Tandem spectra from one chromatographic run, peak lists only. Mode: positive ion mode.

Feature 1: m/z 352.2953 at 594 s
- M (5 to 20%): 97.880; 169.207; 185.001; 186.805; 330.302
- S (20 to 50%): 101.060; 165.034; 276.234; 292.151; 295.277; 335.301
- Vs (over 50%): 128.953; 166.083; 270.242; 277.216

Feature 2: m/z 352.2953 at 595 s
- W (up to 5%): 171.112; 194.182; 205.947; 207.016; 238.290; 270.815; 281.255; 309.244
- M (5 to 20%): 166.007; 181.119; 210.103; 212.254; 233.258; 265.269; 267.053; 276.250; 278.253; 289.224; 306.033; 314.085; 316.052; 320.277
- S (20 to 50%): 294.260; 307.094
- Vs (over 50%): 334.283; 335.340

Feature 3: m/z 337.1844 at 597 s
- W (up to 5%): 234.941; 292.264
- M (5 to 20%): 196.211; 208.013; 210.001; 236.071; 254.041
- Vs (over 50%): 319.196; 320.124

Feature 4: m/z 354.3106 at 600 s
- W (up to 5%): 309.181
- M (5 to 20%): 336.276
- Vs (over 50%): 103.070; 175.062; 337.237

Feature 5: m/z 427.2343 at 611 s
- M (5 to 20%): 111.060; 128.971; 409.145
- S (20 to 50%): 287.157
- Vs (over 50%): 269.150

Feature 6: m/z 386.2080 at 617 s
- W (up to 5%): 293.243
- M (5 to 20%): 185.123; 199.153; 323.227; 368.353
- S (20 to 50%): 369.184
- Vs (over 50%): 341.327

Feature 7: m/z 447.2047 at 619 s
- W (up to 5%): 297.058
- M (5 to 20%): 141.064; 289.166; 429.232; 430.319
- Vs (over 50%): 353.135; 391.118

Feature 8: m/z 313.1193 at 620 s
- W (up to 5%): 278.315; 296.973
- M (5 to 20%): 91.108; 129.068; 157.129; 174.967; 183.147; 201.149; 227.056; 231.005; 239.222; 267.153; 268.327; 271.289; 277.224; 280.258
- Vs (over 50%): 83.033; 205.057; 257.006; 295.276; 296.322

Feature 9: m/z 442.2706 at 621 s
- M (5 to 20%): 146.137; 209.076; 218.206; 219.226; 255.946; 265.151; 270.136; 273.223; 295.249; 296.190; 309.189; 317.372; 339.808; 342.213; 343.798; 354.247; 359.135; 368.289; 369.070; 381.290; 398.174; 399.354; 406.228; 411.475; 414.371
- S (20 to 50%): 129.119; 288.200; 325.285; 379.329; 382.283; 410.318
- Vs (over 50%): 323.299; 357.137; 397.326; 424.267; 425.360

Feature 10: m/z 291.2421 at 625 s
- W (up to 5%): 139.085; 149.122; 163.122; 167.061; 170.091; 175.118; 191.125; 211.264; 218.257
- M (5 to 20%): 150.995; 195.138; 206.056; 208.050; 235.040
- S (20 to 50%): 273.149
- Vs (over 50%): 274.198

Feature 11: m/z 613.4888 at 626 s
- W (up to 5%): 222.185; 249.038; 267.063; 281.009; 283.044; 353.303; 474.355; 508.188; 531.263; 557.254
- M (5 to 20%): 318.217; 355.096; 490.303; 528.478; 550.428; 553.368; 555.331; 568.450; 576.954; 580.079; 596.481; 604.943
- S (20 to 50%): 357.109; 527.285
- Vs (over 50%): 356.075; 358.105; 577.600; 595.501

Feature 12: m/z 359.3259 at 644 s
- W (up to 5%): 125.014; 140.026; 170.097; 207.076; 220.169; 222.184; 244.090; 272.086; 276.113; 277.106; 300.216
- M (5 to 20%): 125.096; 128.954; 154.122; 166.042; 171.103; 260.088; 279.231; 291.243; 318.226; 341.175; 342.161
- Vs (over 50%): 206.073; 233.084

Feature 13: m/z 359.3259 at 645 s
- W (up to 5%): 327.166
- M (5 to 20%): 233.080; 296.173; 313.204; 342.186
- S (20 to 50%): 341.183
- Vs (over 50%): 314.198

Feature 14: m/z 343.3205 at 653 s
- M (5 to 20%): 95.085; 114.863; 162.947; 192.182; 253.849; 267.228; 301.019; 306.216; 326.221; 326.981
- S (20 to 50%): 240.233
- Vs (over 50%): 325.215

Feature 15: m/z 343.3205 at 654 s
- W (up to 5%): 177.178; 183.020; 217.999; 257.154; 279.138; 280.092; 311.880
- M (5 to 20%): 166.088; 241.195; 242.954; 278.263; 297.173; 297.840; 306.352; 311.221; 313.053; 341.110
- S (20 to 50%): 326.229
- Vs (over 50%): 325.145

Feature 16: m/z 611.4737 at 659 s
- W (up to 5%): 231.942
- M (5 to 20%): 100.067; 122.108; 128.952; 222.085; 239.094; 240.096; 281.050; 282.051; 297.690; 300.063; 345.979; 358.403; 370.364; 400.976; 401.986; 447.405
- S (20 to 50%): 149.044; 221.084; 285.010; 286.009; 299.059
- Vs (over 50%): 355.070; 356.070

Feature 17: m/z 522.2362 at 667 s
- W (up to 5%): 464.236; 503.230; 507.175
- M (5 to 20%): 466.246
- S (20 to 50%): 504.468; 505.192
- Vs (over 50%): 449.177

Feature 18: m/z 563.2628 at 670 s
- W (up to 5%): 195.100; 408.970; 433.382; 461.149; 475.153; 477.755; 478.379; 485.337; 524.285; 553.920
- M (5 to 20%): 482.002; 487.459; 500.949; 503.351; 505.150; 517.321; 520.195; 531.290; 536.461; 544.527; 546.354
- S (20 to 50%): 518.305; 519.245; 545.355
- Vs (over 50%): 507.165

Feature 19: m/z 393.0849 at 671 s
- M (5 to 20%): 223.008; 375.169
- Vs (over 50%): 336.950

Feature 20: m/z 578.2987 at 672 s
- W (up to 5%): 149.136; 151.103; 176.999; 282.225; 300.339; 390.444; 397.264; 398.354; 492.468
- M (5 to 20%): 194.953; 199.008; 218.066; 239.233; 266.319; 340.328; 361.368; 448.045; 478.447; 493.292; 515.255; 516.192; 517.348; 521.551; 537.198; 559.513; 569.247; 569.954
- S (20 to 50%): 265.281; 518.284; 533.152; 561.473
- Vs (over 50%): 522.265; 560.394

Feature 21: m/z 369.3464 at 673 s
- W (up to 5%): 100.111; 131.085; 166.078; 181.102; 181.212; 233.035; 313.121
- M (5 to 20%): 128.953; 227.046; 261.068; 328.080; 369.348
- Vs (over 50%): 327.078

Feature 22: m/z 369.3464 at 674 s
- W (up to 5%): 128.961; 161.120; 207.232; 253.137; 307.259
- M (5 to 20%): 209.027; 217.146; 225.132; 241.126; 243.278; 257.105; 263.113; 265.221; 278.281; 280.007; 280.983; 283.142; 287.339; 293.205; 296.310; 299.200; 306.211; 309.175; 311.355; 321.288; 323.145; 328.274; 333.329; 338.287; 339.195; 352.158
- S (20 to 50%): 324.195; 351.269
- Vs (over 50%): 227.061; 313.096; 327.084

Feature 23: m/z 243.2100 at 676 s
- W (up to 5%): 81.064; 105.128; 119.088; 123.054; 149.152
- M (5 to 20%): 109.150; 121.010; 133.039; 135.083; 163.177; 175.205
- S (20 to 50%): 131.023; 145.005; 147.148; 161.088; 201.159; 215.124
- Vs (over 50%): 159.056; 173.056; 187.077

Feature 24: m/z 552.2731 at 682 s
- W (up to 5%): 393.089
- M (5 to 20%): 128.954; 387.191; 433.153
- S (20 to 50%): 394.090; 395.094; 450.153
- Vs (over 50%): 451.159

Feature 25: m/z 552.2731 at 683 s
- W (up to 5%): 450.167; 494.323; 534.260
- S (20 to 50%): 451.158; 495.248
- Vs (over 50%): 496.229

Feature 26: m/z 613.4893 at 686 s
- W (up to 5%): 259.991; 582.466
- M (5 to 20%): 128.953; 164.919; 222.243; 283.051; 287.006; 306.694; 314.180; 355.069; 356.071; 357.066; 403.976; 448.038; 455.026; 542.459
- S (20 to 50%): 358.067; 509.205
- Vs (over 50%): 527.213

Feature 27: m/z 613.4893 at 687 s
- W (up to 5%): 212.016; 222.007; 227.272; 320.280; 340.151; 460.554; 473.195; 477.120; 523.409; 529.051; 531.951; 551.200; 569.352
- M (5 to 20%): 223.065; 282.966; 348.014; 397.219; 479.313; 505.255; 528.062; 538.163; 553.293; 556.400; 557.432; 568.273; 580.233; 581.559
- S (20 to 50%): 318.275; 355.170; 509.248; 596.296
- Vs (over 50%): 356.056; 357.087; 358.100; 527.274; 595.432

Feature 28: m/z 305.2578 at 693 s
- W (up to 5%): 235.229; 269.862
- M (5 to 20%): 170.089; 212.207; 287.199
- S (20 to 50%): 206.047; 222.117
- Vs (over 50%): 288.152

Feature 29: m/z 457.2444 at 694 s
- W (up to 5%): 174.993; 320.949; 331.128; 336.279; 340.235; 356.956; 365.281; 372.250; 376.186; 377.159; 383.371; 415.258
- M (5 to 20%): 209.113; 215.004; 226.997; 248.990; 251.176; 293.176; 329.092; 337.158; 339.101; 373.073; 375.369; 393.314; 394.161; 395.117; 397.036; 413.170; 417.025; 421.388; 422.403; 425.329
- S (20 to 50%): 156.129; 157.180; 412.094
- Vs (over 50%): 439.421

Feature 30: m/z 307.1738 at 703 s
- W (up to 5%): 206.087; 207.015
- M (5 to 20%): 170.093; 289.110
- S (20 to 50%): 208.018; 224.061
- Vs (over 50%): 290.093

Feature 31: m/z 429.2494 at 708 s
- M (5 to 20%): 149.045; 233.083; 341.017; 359.028
- S (20 to 50%): 208.953
- Vs (over 50%): 98.984

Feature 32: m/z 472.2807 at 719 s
- W (up to 5%): 225.014; 226.110; 242.170; 249.142; 279.211; 288.060; 289.233; 299.256; 307.050; 343.026; 348.194; 370.014; 400.349; 456.409; 463.857
- M (5 to 20%): 221.122; 234.120; 251.096; 263.180; 276.265; 295.269; 308.263; 315.232; 335.211; 353.765; 409.285; 412.169; 413.297; 428.185; 436.400; 440.302
- S (20 to 50%): 387.001; 455.217
- Vs (over 50%): 399.297; 427.381; 454.288

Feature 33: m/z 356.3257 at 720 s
- W (up to 5%): 196.138; 204.129; 224.072; 282.299
- M (5 to 20%): 130.127; 141.104; 152.005; 179.086; 180.152; 191.205; 198.013; 213.181; 250.862; 265.131; 266.322; 281.250
- S (20 to 50%): 206.116; 229.132; 232.287; 256.032; 293.365; 297.725
- Vs (over 50%): 311.181; 318.179; 338.230; 339.140

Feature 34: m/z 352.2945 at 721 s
- W (up to 5%): 140.877; 178.999; 224.168; 263.163; 270.170; 289.224; 291.147; 292.206; 307.188; 320.233
- S (20 to 50%): 334.158; 335.316
- Vs (over 50%): 294.214

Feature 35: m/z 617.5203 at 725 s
- M (5 to 20%): 233.158; 252.178; 314.190; 407.365; 435.372; 463.204; 464.260; 471.056; 486.313; 490.363; 504.532; 509.119; 517.081; 531.256; 558.148; 561.523; 571.396; 574.140; 581.375
- S (20 to 50%): 367.304; 477.258; 507.901; 519.542; 529.073; 533.478; 556.956; 559.336; 572.854; 578.320; 585.340; 588.430; 608.974
- Vs (over 50%): 530.354; 532.097; 599.405; 600.365

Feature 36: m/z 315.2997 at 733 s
- W (up to 5%): 229.062
- S (20 to 50%): 231.077; 259.072
- Vs (over 50%): 175.015

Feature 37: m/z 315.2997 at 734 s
- W (up to 5%): 187.179; 269.130
- M (5 to 20%): 175.009; 231.148; 259.125; 297.337
- Vs (over 50%): 270.259

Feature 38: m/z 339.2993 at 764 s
- W (up to 5%): 109.144
- M (5 to 20%): 229.160; 251.117; 253.831; 255.085; 256.098; 279.943; 293.067; 322.218
- S (20 to 50%): 283.928
- Vs (over 50%): 283.178

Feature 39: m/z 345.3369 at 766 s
- M (5 to 20%): 172.215; 246.170; 280.300; 298.299; 313.323; 327.266; 328.225
- S (20 to 50%): 281.251
- Vs (over 50%): 282.253

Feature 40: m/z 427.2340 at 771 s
- W (up to 5%): 111.056
- M (5 to 20%): 129.004; 409.361
- S (20 to 50%): 287.155; 342.221
- Vs (over 50%): 269.134

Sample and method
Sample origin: Mus musculus
MS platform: LTQ Orbitrap Velos
Extract: MPLEx chloroform/methanol, lipid phase
Time: 1 days
Strain: C57BL/6J
Material: brain cortex
Treatment: wild-type West Nile virus
Method: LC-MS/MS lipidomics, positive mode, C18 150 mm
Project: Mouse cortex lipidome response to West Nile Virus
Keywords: omics, lipidomics, WNV
